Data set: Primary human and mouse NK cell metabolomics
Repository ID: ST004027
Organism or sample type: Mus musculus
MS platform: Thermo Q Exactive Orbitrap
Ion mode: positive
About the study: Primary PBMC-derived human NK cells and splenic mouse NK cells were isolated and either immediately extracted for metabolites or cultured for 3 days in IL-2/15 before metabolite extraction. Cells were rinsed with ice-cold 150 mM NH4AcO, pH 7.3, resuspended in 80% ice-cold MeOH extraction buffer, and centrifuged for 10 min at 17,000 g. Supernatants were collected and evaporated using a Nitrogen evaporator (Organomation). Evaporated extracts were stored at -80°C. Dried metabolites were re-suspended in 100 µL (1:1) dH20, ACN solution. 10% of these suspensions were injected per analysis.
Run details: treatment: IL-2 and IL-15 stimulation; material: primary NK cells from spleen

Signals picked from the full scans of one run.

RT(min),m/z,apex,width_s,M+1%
5.14,114.088,3.2e3,11,-
5.17,111.056,9.1e3,216,-
5.17,201.160,7.9e3,41,-
5.17,215.147,5.7e3,140,-
5.17,212.074,5.6e3,25,-
5.17,157.086,4.2e3,34,-
5.17,197.165,3.5e3,23,-
5.17,287.148,3.2e3,18,-
5.17,73.065,3.2e3,41,-
5.21,448.210,5.6e3,99,-
5.21,129.102,5.5e3,268,-
5.21,89.080,5.0e3,367,-
5.21,150.027,4.3e3,129,-
5.21,134.096,3.7e3,67,-
5.21,302.159,3.1e3,73,-
5.21,685.202,3.1e3,23,-
5.21,153.066,3.0e3,18,-
5.21,183.078,2.8e3,27,-
5.25,211.200,4.7e3,57,-
5.25,244.190,4.4e3,41,-
5.25,267.159,4.0e3,28,-
5.25,308.170,3.7e3,60,-
5.25,179.118,3.6e3,27,-
5.25,240.159,3.4e3,28,-
5.25,211.108,3.3e3,39,-
5.25,227.175,2.6e3,20,-
5.28,162.076,1.0e4,32,-
5.28,192.138,5.9e3,289,-
5.28,613.245,5.0e3,99,-
5.28,143.040,4.8e3,138,-
5.28,155.082,4.8e3,71,-
5.28,193.143,3.3e3,23,-
5.33,123.081,1.7e4,18,-
5.33,283.165,4.9e3,78,-
5.33,269.174,4.5e3,131,-
5.33,110.072,4.5e3,241,-
5.33,123.117,4.4e3,267,-
5.33,157.122,3.9e3,23,-
5.33,209.165,3.6e3,23,-
5.33,181.097,3.6e3,50,-
